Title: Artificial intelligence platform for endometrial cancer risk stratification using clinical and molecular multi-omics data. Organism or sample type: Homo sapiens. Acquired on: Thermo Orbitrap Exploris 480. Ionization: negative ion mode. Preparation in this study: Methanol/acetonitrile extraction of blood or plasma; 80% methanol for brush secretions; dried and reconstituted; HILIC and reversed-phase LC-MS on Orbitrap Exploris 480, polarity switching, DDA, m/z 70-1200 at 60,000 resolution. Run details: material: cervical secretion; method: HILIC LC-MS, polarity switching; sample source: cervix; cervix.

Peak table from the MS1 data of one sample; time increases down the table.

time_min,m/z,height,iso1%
6.75,75.009,1.3e6,-
6.75,797.041,3.8e5,-
6.75,82.004,3.7e5,-
6.75,360.990,2.8e5,-
6.75,478.975,2.5e5,-
6.76,132.030,3.2e6,-
6.76,141.023,2.2e6,-
6.76,119.017,1.7e6,-
6.76,884.956,4.1e5,-
6.76,770.945,3.7e5,-
6.76,804.461,3.3e5,-
6.76,942.941,3.0e5,-
6.76,794.969,2.5e5,-
6.76,505.193,2.4e5,-
6.77,400.021,1.4e6,-
6.77,646.030,5.4e5,-
6.77,209.004,4.8e5,-
6.77,712.963,3.4e5,-
6.77,1024.942,2.8e5,-
6.77,221.060,2.7e5,-
6.78,318.018,2.1e6,14
6.78,154.012,1.0e6,-
6.78,590.968,9.2e5,-
6.78,141.007,8.2e5,-
6.78,669.989,5.8e5,-
6.78,751.992,4.9e5,-
6.78,214.033,2.6e5,-
6.80,508.964,5.8e5,-
6.80,155.033,4.0e5,-
6.80,95.025,2.4e5,-
6.80,156.028,2.3e5,-
6.80,115.004,2.3e5,-
6.81,134.047,2.1e6,-
6.81,482.024,1.0e6,-
6.81,918.980,5.9e5,-
6.81,833.996,4.7e5,-
6.81,845.465,3.7e5,-
6.81,167.119,2.8e5,-
6.82,885.964,9.3e5,-
6.82,174.088,8.7e5,-
6.82,564.028,6.9e5,-
6.82,356.979,6.5e5,-
6.82,852.951,4.9e5,-
6.82,729.976,4.8e5,-
6.82,642.981,3.9e5,-
6.82,338.095,3.8e5,-
6.82,910.428,3.0e5,-
6.82,361.236,2.8e5,-
6.82,420.098,2.7e5,-
6.82,119.035,2.7e5,-
6.83,485.003,1.2e6,-
6.83,131.083,1.2e6,-
6.83,385.073,9.8e5,-
6.83,860.994,9.7e5,-
6.83,166.984,5.3e5,-
6.83,442.993,4.4e5,-
6.83,274.976,4.2e5,-
6.83,379.050,3.7e5,-
6.83,816.445,3.6e5,-
6.83,467.076,3.2e5,-
6.83,722.460,3.0e5,-
6.83,204.971,3.0e5,-
6.84,591.025,1.7e6,-
6.84,97.029,1.7e6,-
6.84,243.048,1.5e6,-
6.84,113.024,1.3e6,-
6.84,316.117,1.1e6,-
6.84,423.112,8.7e5,-
6.84,85.030,6.0e5,-
6.84,407.055,5.9e5,-
6.84,450.980,5.7e5,-
6.84,979.948,5.4e5,-
6.84,619.019,4.8e5,-
6.84,782.958,4.6e5,-
6.84,185.043,4.5e5,-
6.84,893.953,4.3e5,-
6.84,489.058,4.1e5,-
6.84,741.957,3.6e5,-
6.84,549.079,3.0e5,-
6.84,880.902,2.9e5,-
6.84,122.022,2.8e5,-
6.84,571.061,2.6e5,-
6.84,325.052,2.3e5,-
6.85,341.109,2.2e6,13
6.85,101.024,2.1e6,-
6.85,844.964,1.9e6,-
6.85,926.967,1.8e6,28
6.85,696.989,1.8e6,41
6.85,1008.969,1.5e6,-
6.85,291.007,1.5e6,-
6.85,709.978,1.4e6,-
6.85,668.977,1.2e6,-
6.85,143.035,1.2e6,-
6.85,985.008,1.2e6,37
6.85,455.013,1.0e6,-
6.85,680.957,1.0e6,-
6.85,71.014,9.4e5,-
6.85,401.130,6.6e5,-
6.85,483.133,6.1e5,-
6.85,779.997,5.4e5,-
6.85,909.926,5.2e5,-
6.85,710.480,4.8e5,-
6.85,1172.975,4.4e5,-
6.85,1020.951,4.3e5,-
6.85,70.338,4.2e5,-
6.85,73.000,4.1e5,-
6.85,598.955,4.0e5,-
6.85,967.965,4.0e5,-
6.85,1048.962,3.9e5,-
6.85,763.462,3.8e5,91
6.85,431.141,3.8e5,-
6.85,82.112,3.7e5,-
6.85,505.115,3.6e5,-
6.85,942.998,3.6e5,-
6.85,95.014,3.4e5,-
6.85,733.940,3.4e5,-
6.85,396.972,3.0e5,-
6.85,1126.913,2.7e5,-
6.85,502.101,2.7e5,-
6.85,159.030,2.4e5,-
6.85,876.940,2.3e5,-
6.85,91.223,2.2e5,-
6.86,903.005,3.1e6,21
6.86,246.981,2.6e6,-
6.86,307.028,1.4e6,-
6.86,672.971,1.2e6,-
6.86,791.982,1.2e6,-
6.86,256.092,1.1e6,-
6.86,567.006,1.1e6,-
6.86,1090.972,9.2e5,32
6.86,938.949,9.1e5,30
6.86,832.983,6.9e5,-
6.86,897.946,6.7e5,61
6.86,537.016,6.5e5,-
6.86,1032.931,6.2e5,-
6.86,125.024,5.9e5,-
6.86,724.984,5.8e5,-
6.86,83.014,5.3e5,-
6.86,991.928,5.1e5,-
6.86,939.449,5.1e5,-
6.86,273.038,4.5e5,-
6.86,587.183,4.5e5,-
6.86,1044.912,4.1e5,-
6.86,1067.011,4.0e5,-
6.86,758.967,3.7e5,-
6.86,1000.982,3.6e5,-
6.86,861.998,3.6e5,-
6.86,1073.932,3.5e5,-
6.86,835.941,3.4e5,-
6.86,480.123,3.0e5,-
6.86,980.452,3.0e5,-
6.86,914.986,2.9e5,-
6.86,530.116,2.8e5,-
6.86,545.172,2.8e5,-
6.86,374.014,2.5e5,-
6.87,517.177,3.2e6,22
6.87,103.040,1.6e6,-
6.87,180.059,1.3e6,-
6.87,448.113,1.2e6,-
6.87,803.961,1.1e6,-
6.87,627.976,7.4e5,-
6.87,950.928,7.0e5,-
6.87,428.022,5.1e5,-
6.87,873.986,4.6e5,-
6.87,131.035,4.4e5,-
6.87,647.972,4.3e5,-
6.87,688.974,4.3e5,-
6.87,802.953,4.1e5,-
6.87,717.965,3.8e5,-
6.87,481.008,3.3e5,-
6.87,337.236,2.7e5,-
6.87,806.987,2.5e5,-
6.87,1138.895,2.4e5,-
6.88,762.960,1.6e6,21
6.88,87.009,1.3e6,-
6.88,614.986,1.3e6,34
6.88,750.979,1.2e6,-
6.88,532.983,7.5e5,-
6.88,879.894,7.0e5,-
6.88,141.028,6.3e5,-
6.88,470.095,6.0e5,-
6.88,346.019,4.2e5,-
6.88,966.959,4.1e5,-
6.88,243.083,3.7e5,-
6.88,1056.893,3.6e5,-
6.88,823.007,3.5e5,-
6.88,181.060,3.5e5,-
6.88,886.467,3.4e5,-
6.88,1009.973,3.2e5,-
6.88,592.028,3.1e5,-
6.88,799.968,3.0e5,-
6.88,217.083,2.8e5,-
6.88,1196.936,2.3e5,-
6.88,119.035,2.3e5,-
6.89,778.992,1.3e6,-
6.89,379.082,1.1e6,-
6.89,296.052,7.2e5,-
6.89,856.944,7.0e5,46
6.89,669.479,6.8e5,-
6.89,868.924,5.8e5,-
6.89,751.482,5.0e5,-
6.89,1114.934,4.2e5,-
6.89,264.047,3.9e5,-
6.89,845.967,3.7e5,-
6.89,586.974,3.4e5,-
6.89,160.062,3.4e5,-
6.89,1003.908,3.4e5,88
6.89,141.037,3.1e5,-
6.91,398.120,3.7e5,-
6.91,378.055,2.8e5,-
6.91,221.060,2.4e5,-
6.91,1097.891,2.3e5,-
6.92,181.009,2.9e6,-
6.92,182.043,6.1e5,-
6.92,639.956,4.0e5,-
6.92,135.051,2.5e5,-
6.92,335.034,2.4e5,-
6.93,823.962,2.9e5,-
6.93,700.954,2.9e5,-
6.93,460.058,2.3e5,-
6.94,378.089,4.2e5,-
6.95,721.959,7.4e5,-
6.95,815.943,6.7e5,-
6.95,774.941,5.2e5,-
6.95,827.923,3.3e5,-
6.95,692.938,3.0e5,-
6.95,681.961,2.9e5,-
6.96,282.029,4.6e5,-
6.96,368.977,3.7e5,-
6.96,857.445,3.6e5,-
6.96,235.182,2.8e5,-
6.96,274.104,2.4e5,-
6.97,421.028,4.6e5,-
6.97,714.954,3.4e5,-
6.97,188.020,3.1e5,-
6.97,526.988,2.4e5,-
6.97,659.952,2.3e5,-
6.98,124.007,3.3e6,-
6.98,134.047,3.2e6,-
6.98,377.086,2.4e6,-
6.98,116.972,1.9e6,-
6.98,855.849,1.9e6,-
6.98,126.905,1.7e6,-
6.98,196.994,1.3e6,-
6.98,119.976,1.2e6,-
6.98,215.033,1.2e6,-
6.98,130.087,1.1e6,-
6.98,298.070,1.1e6,-
6.98,362.982,9.0e5,-
6.98,244.083,6.1e5,-
6.98,280.978,6.1e5,-
6.98,98.025,6.0e5,-
6.98,217.030,5.1e5,-
6.98,399.046,5.1e5,-
6.98,118.970,5.1e5,-
6.98,819.874,4.3e5,-
6.98,146.966,4.3e5,-
6.98,444.984,3.5e5,-
6.98,632.952,2.5e5,-
6.99,232.925,1.2e6,-
6.99,78.919,8.3e5,-
6.99,116.072,7.0e5,-
6.99,79.957,4.9e5,-
6.99,178.984,4.7e5,-
6.99,256.961,4.4e5,-
6.99,112.986,4.1e5,-
6.99,174.955,3.2e5,-
6.99,362.023,3.1e5,-
6.99,118.051,2.9e5,-
6.99,85.004,2.8e5,-
6.99,116.035,2.4e5,-
6.99,224.166,2.3e5,-
7.01,280.021,6.9e5,-
7.01,173.957,4.2e5,-
7.01,203.067,3.3e5,-
7.01,135.030,3.2e5,-
7.01,115.004,2.5e5,-
7.01,137.036,2.4e5,-
7.02,154.947,1.7e6,-
7.02,80.917,8.1e5,-
7.02,236.953,5.4e5,-
7.02,99.926,3.2e5,-
7.02,171.006,3.1e5,-
7.02,216.919,2.6e5,-
7.02,444.026,2.5e5,-
7.02,833.926,2.3e5,-
7.02,268.933,2.3e5,-
7.02,501.146,2.3e5,-
7.03,118.942,1.9e6,-
7.03,322.941,8.4e5,-
7.03,258.039,6.1e5,-
7.03,404.944,6.0e5,-
7.03,486.947,5.8e5,-
7.03,568.950,5.4e5,-
7.03,100.934,4.7e5,-
7.03,272.883,4.4e5,-
7.03,650.953,4.1e5,-
7.03,182.032,3.2e5,-
7.03,716.924,2.4e5,-
7.03,155.947,2.4e5,-
7.04,446.954,2.9e6,12
7.04,610.960,1.8e6,18
7.04,98.956,9.2e5,-
7.04,692.964,8.5e5,21
7.04,178.963,7.7e5,-
7.04,117.929,7.3e5,-
7.04,424.879,7.0e5,-
7.04,158.939,5.2e5,-
7.04,588.885,5.0e5,-
7.04,774.969,4.5e5,-
7.04,72.993,3.2e5,-
7.04,114.934,3.0e5,-
7.04,732.955,2.7e5,-
7.04,95.952,2.5e5,-
7.04,380.925,2.3e5,-
7.04,544.931,2.3e5,-
7.04,462.928,2.3e5,-
7.04,880.930,2.3e5,-
7.05,528.957,2.4e6,14
7.05,260.873,1.3e6,-
7.05,342.876,8.0e5,-
7.05,238.891,7.2e5,-
7.05,240.938,6.3e5,-
7.05,506.883,5.0e5,-
7.05,132.923,4.5e5,-
7.05,244.167,4.1e5,-
7.05,298.922,4.1e5,-
7.05,457.697,3.9e5,28
7.05,670.888,3.8e5,-
7.05,216.909,3.8e5,-
7.05,388.913,2.4e5,-
7.05,986.893,2.3e5,-
7.06,118.942,2.0e6,-
7.08,117.019,3.2e6,-
7.08,116.973,1.7e6,-
7.09,650.038,4.0e5,25
7.09,286.974,3.2e5,-
7.09,732.041,2.2e5,-
7.09,282.038,2.2e5,-
7.10,606.074,1.2e6,24
7.10,215.067,8.4e5,-
7.10,628.056,7.6e5,24
7.10,277.042,7.4e5,-
7.10,255.060,6.0e5,-
7.10,233.078,4.4e5,-
7.10,387.225,2.7e5,-
7.12,563.124,5.4e5,29
7.12,204.971,3.1e5,-
7.12,359.045,2.2e5,-
7.13,99.006,3.2e6,3
7.13,585.105,2.4e5,-
7.13,815.943,2.2e5,-
7.14,331.199,3.3e5,-
7.15,129.019,3.3e5,-
7.15,256.130,2.6e5,-
7.17,173.009,2.6e5,-
7.20,141.011,5.2e5,-
7.21,236.078,2.8e5,-
7.23,346.056,6.1e5,-
7.23,497.102,3.0e5,-
7.26,99.006,2.3e6,-
7.28,307.115,4.4e5,-
7.28,241.012,2.3e5,-
7.29,103.040,1.4e6,-
7.29,565.048,1.2e6,23
7.29,587.030,5.1e5,-
7.31,333.059,1.3e6,12
7.31,175.025,4.0e5,-
7.33,566.123,9.2e5,22
7.35,232.011,4.5e5,-
7.35,545.173,3.4e5,24
7.35,587.183,2.6e5,31
7.36,78.959,1.0e6,-
7.36,351.012,4.6e5,-
7.36,588.105,3.7e5,26
7.36,282.558,3.0e5,21
7.37,313.065,1.2e6,13
7.37,335.047,6.2e5,-
7.37,357.029,5.4e5,14
7.37,225.099,4.6e5,-
7.37,562.036,4.5e5,21
7.38,343.995,3.9e5,-
7.38,439.033,2.6e5,-
7.39,540.054,1.6e6,19
7.39,103.040,1.3e6,-
7.39,329.030,1.1e6,12
7.39,88.040,4.5e5,-
7.39,244.142,4.1e5,-
7.40,102.020,4.6e5,-
7.43,275.089,2.5e5,-
7.46,855.850,6.7e5,-
7.47,726.194,2.6e5,-
7.48,113.024,3.3e5,-
7.50,73.030,7.1e5,-
7.52,246.146,4.8e5,-
7.53,610.166,1.1e6,28
7.54,428.027,5.3e5,14
7.54,445.053,4.4e5,-
7.56,482.102,2.3e5,-
7.57,75.009,1.0e6,-
